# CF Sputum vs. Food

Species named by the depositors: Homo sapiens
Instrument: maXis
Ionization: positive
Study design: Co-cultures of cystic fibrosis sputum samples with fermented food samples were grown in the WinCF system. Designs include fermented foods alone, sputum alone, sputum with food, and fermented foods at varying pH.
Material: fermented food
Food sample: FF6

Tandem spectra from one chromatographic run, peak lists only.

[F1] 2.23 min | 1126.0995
205.0967	100
188.0692	52
146.0605	20
922.0116	19
206.1039	17
116.0692	16
775.3354	16
189.0664	15
329.0808	14
170.0561	13
188.0992	13
203.0562	13
207.1032	13
811.9513	13
629.7499	12
209.1105	11
950.0864	11
923.0121	10
922.2254	10
156.0729	10
542.1183	10
924.0312	10

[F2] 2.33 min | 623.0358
228.0799	100
227.0793	69
437.9179	63
205.1026	62
623.0275	60
203.0523	57
447.5125	56
511.0350	53
456.9262	51
453.0000	50
509.9840	50
540.0188	49
316.9840	46
534.1774	45
326.1555	43
519.3816	41
550.9147	40
486.9960	39
516.6088	39
590.9340	38
511.8757	37
446.8357	36

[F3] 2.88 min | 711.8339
456.2065	100
286.1330	33
457.2148	20
709.8031	19
689.2992	18
620.2288	18
287.1407	17
625.0350	15
468.9402	15
256.1310	15
634.3132	15
603.7847	15
541.2579	14
574.7670	14
370.2137	13
569.2617	13
287.8281	13
304.1713	12
385.1985	12
504.1297	12
534.1457	12
660.0258	12

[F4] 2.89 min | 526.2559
286.1396	100
342.1623	32
189.0847	27
481.2534	25
383.6850	25
245.1145	22
290.1541	22
343.1641	21
215.1410	20
384.6927	20
155.0795	20
190.0919	16
329.1531	15
369.2811	15
115.0372	15
213.1253	15
119.0500	15
312.1600	15
86.0941	15
197.1309	14
415.2047	14
364.9544	14

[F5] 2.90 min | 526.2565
342.1673	100
286.1402	43
355.1734	27
343.1682	24
136.0743	23
187.1148	20
482.2511	20
127.0877	19
478.8324	19
248.1769	19
255.1395	18
156.0904	17
290.1573	17
146.9137	17
186.0885	17
189.0872	17
148.0580	17
383.6843	17
317.1756	16
419.4525	16
245.1162	16
385.7138	16

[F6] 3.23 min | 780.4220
780.4276	100
215.1382	33
509.2747	24
527.2895	23
444.6707	21
581.7270	20
486.0627	19
575.1391	19
313.1567	18
122.0532	17
171.0116	17
251.2017	17
587.3018	17
127.0801	16
289.0909	16
440.0885	16
311.1728	16
287.1373	16
433.0734	16
254.1466	15
309.1519	15
380.2327	15

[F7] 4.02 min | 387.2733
205.1296	100
178.1196	24
206.1334	12
127.0846	11
186.0193	10
120.1064	10
169.0751	10
170.0405	9
245.0363	9
281.1859	9
233.2333	8
223.1416	8
112.9931	8
179.1248	8
218.9568	8
299.1263	8
182.0954	8
183.1135	7
318.1495	7
137.0591	7
175.0249	7
281.0626	7

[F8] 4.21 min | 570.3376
184.0740	100
104.1202	21
229.1410	19
184.1075	18
302.9789	14
181.0642	13
412.2530	13
480.3426	13
92.9790	13
339.2075	13
363.0883	12
400.0906	12
496.2076	12
303.1208	12
386.7484	11
491.1328	11
272.9703	11
553.9566	11
476.9852	11
373.2221	10
421.0373	10
182.9952	10

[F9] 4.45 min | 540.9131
381.0306	100
354.9451	49
352.9478	47
540.9139	33
202.9537	30
379.0384	26
442.9235	22
210.0673	20
382.0358	19
200.9524	17
270.7645	17
111.0910	16
153.1292	14
285.9761	14
303.1242	14
304.1530	14
142.9365	13
242.1734	13
372.9110	13
185.1311	12
245.0426	12
318.9301	12

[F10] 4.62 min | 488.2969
488.2932	100
254.2033	14
85.0752	14
223.1356	14
311.8063	13
314.9276	13
365.2123	13
334.9737	13
181.1203	12
253.1395	12
190.1027	12
230.1379	12
93.0729	12
470.2918	12
302.9337	11
317.0831	11
471.2846	11
213.1569	10
332.1782	10
309.2527	10
470.3355	10
367.0190	10

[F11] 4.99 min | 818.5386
488.2967	100
489.3021	31
354.2274	17
490.3080	13
353.2253	11
424.7329	11
449.2879	9
783.2100	9
614.3469	8
252.1977	7
690.3644	7
524.2322	7
488.3599	7
353.1316	7
245.1517	7
626.2186	7
400.2419	7
522.2819	7
487.3914	6
644.7135	6
147.9927	6
576.3600	6

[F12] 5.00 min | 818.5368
488.2983	100
489.3003	20
490.2991	12
353.2284	10
504.2624	10
510.2798	9
142.9367	9
427.2671	8
653.1910	8
353.2927	7
175.1161	7
726.1558	7
184.0752	7
228.1825	7
557.1811	7
622.1916	7
395.4489	7
688.0795	7
728.1981	6
351.2034	6
354.2350	6
673.1444	6

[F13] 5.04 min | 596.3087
504.2634	100
412.2820	36
505.2655	35
413.2865	18
132.1047	18
353.2304	17
523.2787	15
488.2935	14
540.9102	13
448.3086	13
506.2641	12
337.2496	12
522.2753	12
213.2067	10
320.2511	10
120.0782	9
245.2016	9
375.1220	9
238.1438	9
523.3590	9
381.8859	9
504.3286	9

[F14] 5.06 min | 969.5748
504.2700	100
505.2737	23
969.5665	23
488.3031	14
506.2735	13
412.2858	7
205.0970	7
494.3362	7
505.3274	7
337.2516	6
666.2603	6
510.2832	6
413.2894	6
431.3332	6
466.3253	6
488.0891	6
147.1137	6
737.9208	6
523.2822	5
407.2634	5
520.2403	5
788.4866	5

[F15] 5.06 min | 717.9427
430.2944	100
504.2647	65
412.2877	60
466.3135	48
448.3058	41
413.2872	32
488.2982	32
485.2885	28
485.7917	25
489.2986	23
505.2693	22
467.3198	20
717.9500	15
413.3838	15
431.2953	15
337.2503	15
432.3006	14
624.2086	13
577.5114	13
506.2624	13
449.3901	11
239.1845	11

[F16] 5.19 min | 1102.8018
562.8962	100
542.9109	89
540.9141	61
560.8969	51
564.8906	46
563.9012	22
541.9160	20
543.9205	20
565.8979	14
561.8952	13
544.9105	12
539.9252	7
580.9044	6
354.9544	5
538.9122	4
566.8911	4
544.0426	4
1008.8193	4
501.7402	4
542.6136	4
341.0148	4
514.8441	4

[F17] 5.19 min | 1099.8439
540.9132	100
542.9123	73
562.8941	46
538.9126	42
541.9146	38
560.8994	30
564.8926	17
543.9149	17
539.9142	15
561.9021	8
563.8965	5
544.9126	4
354.9457	4
482.9283	4
578.9082	3
352.9555	3
545.9233	3
138.0944	3
542.0848	3
538.9987	2
540.5089	2
115.0350	2

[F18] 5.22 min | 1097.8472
540.9149	100
538.9131	79
542.9121	68
560.8959	53
541.9095	41
562.8998	35
561.8989	20
539.9204	19
543.9127	17
563.9102	11
1095.1638	9
376.1698	9
385.0582	9
534.8858	8
502.9271	8
983.8606	8
334.0689	8
543.9948	8
544.9669	8
352.9469	7
577.3865	7
564.8867	7

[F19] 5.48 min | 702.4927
288.2886	100
289.2942	28
290.3011	19
431.2845	12
288.2566	11
338.9514	10
175.0357	10
272.1534	10
305.6666	10
438.1984	10
504.6120	10
200.1905	10
369.3308	9
371.1744	9
395.2113	9
515.0608	9
386.9914	9
620.3576	9
654.9035	9
263.1809	9
613.0222	9
278.2340	9

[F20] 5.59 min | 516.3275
516.3271	100
135.0952	21
275.1095	14
120.0869	13
339.2810	13
478.9586	13
138.0896	13
101.0720	13
339.1492	13
415.0672	12
417.1502	12
247.1634	12
180.8976	11
424.0082	11
442.3349	11
435.2728	11
427.1617	11
320.9714	11
326.1021	11
243.1422	10
289.2025	10
338.1945	10

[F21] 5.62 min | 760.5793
184.0721	100
437.2020	16
184.1154	16
577.5184	13
427.1281	13
266.8794	12
589.8568	12
603.2371	12
353.0191	11
142.9435	11
536.8361	11
203.0721	11
267.1360	11
622.2446	11
681.0358	11
203.1288	11
322.8396	11
439.2042	11
519.8396	11
625.1089	11
464.8336	10
534.8942	10

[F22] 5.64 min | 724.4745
437.1930	100
438.1957	31
288.2869	13
439.1931	12
176.0680	12
101.0719	9
182.9926	9
250.1190	9
440.1987	9
309.1657	9
295.2372	9
500.3121	9
652.1086	9
297.1290	8
420.2469	8
440.9519	8
585.2512	8
589.0303	8
178.1181	8
387.1908	8
414.0471	8
185.1150	8

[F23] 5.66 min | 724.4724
437.1937	100
438.1963	54
206.1035	13
455.1783	12
262.9008	11
207.1035	11
395.9946	10
427.8690	10
580.5200	10
379.1447	10
319.1970	10
420.0841	9
315.0589	9
439.1936	9
304.2853	9
437.2999	9
666.5181	9
335.2220	9
561.1765	9
434.2535	8
511.2069	8
249.1489	8

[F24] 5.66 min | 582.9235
540.9136	100
352.9495	62
354.9447	51
379.0322	40
538.9177	39
542.9132	26
288.2884	22
541.9169	21
381.0328	19
356.9374	18
355.9504	17
353.9560	16
380.0293	16
200.9586	14
367.1722	13
286.2658	13
308.8062	13
492.9901	13
244.2595	13
375.8888	13
336.9274	12
581.3584	12

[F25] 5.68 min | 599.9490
540.9141	100
538.9135	62
542.9106	51
352.9453	42
541.9216	40
354.9494	36
379.0328	22
543.9123	21
539.9189	17
135.0004	13
353.9559	10
382.0253	9
125.0981	9
355.9466	9
153.0027	8
337.0025	8
158.9093	8
353.1725	7
465.0397	7
547.3702	7
285.1700	7
95.0820	7

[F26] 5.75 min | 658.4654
244.2642	100
119.0825	20
276.9431	18
239.1292	17
243.0211	17
310.2466	16
419.2812	15
443.1627	15
289.3104	14
91.0039	14
245.2574	14
295.1175	14
226.0492	14
330.0913	14
561.2369	14
389.1841	13
394.2514	13
272.8850	13
528.9531	13
340.1931	13
420.0550	13
435.8491	13

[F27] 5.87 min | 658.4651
244.2637	100
245.2665	15
392.3675	11
375.0644	10
333.3247	10
246.9885	10
86.0979	9
301.0862	9
249.1770	9
350.1275	8
453.1997	8
420.8992	8
432.1930	8
301.1382	8
265.0969	8
376.8257	8
550.9205	8
303.2250	7
335.1563	7
420.2510	7
288.2899	7
318.6715	7

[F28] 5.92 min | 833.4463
437.1936	100
438.1941	65
604.5474	15
416.7456	13
262.8974	12
419.3142	11
439.1550	11
424.1866	11
437.0913	9
505.1125	9
427.2604	9
263.2359	9
159.9158	9
293.2188	9
343.0445	9
355.1481	9
575.5307	9
677.0641	9
142.9364	9
479.0588	9
557.1667	8
741.2691	8

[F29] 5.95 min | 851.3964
437.1931	100
438.2007	18
439.2050	14
608.8951	13
415.1991	12
416.2149	10
577.4630	9
630.6437	9
281.1395	8
599.5819	8
170.0511	8
135.0778	8
254.8252	8
379.2178	8
423.2349	8
161.0414	8
446.1894	8
848.0111	8
299.2590	7
312.8326	7
521.1238	7
555.1460	7

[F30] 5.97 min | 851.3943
437.1935	100
438.1958	24
439.1964	14
119.0846	13
416.2108	12
241.1593	7
415.2027	7
352.9523	7
129.0531	6
349.8743	6
415.2462	6
438.2729	6
257.1628	5
371.0825	5
297.0947	5
470.9268	5
355.2040	5
833.4863	5
416.2666	5
137.0150	4
300.2656	4
318.1888	4
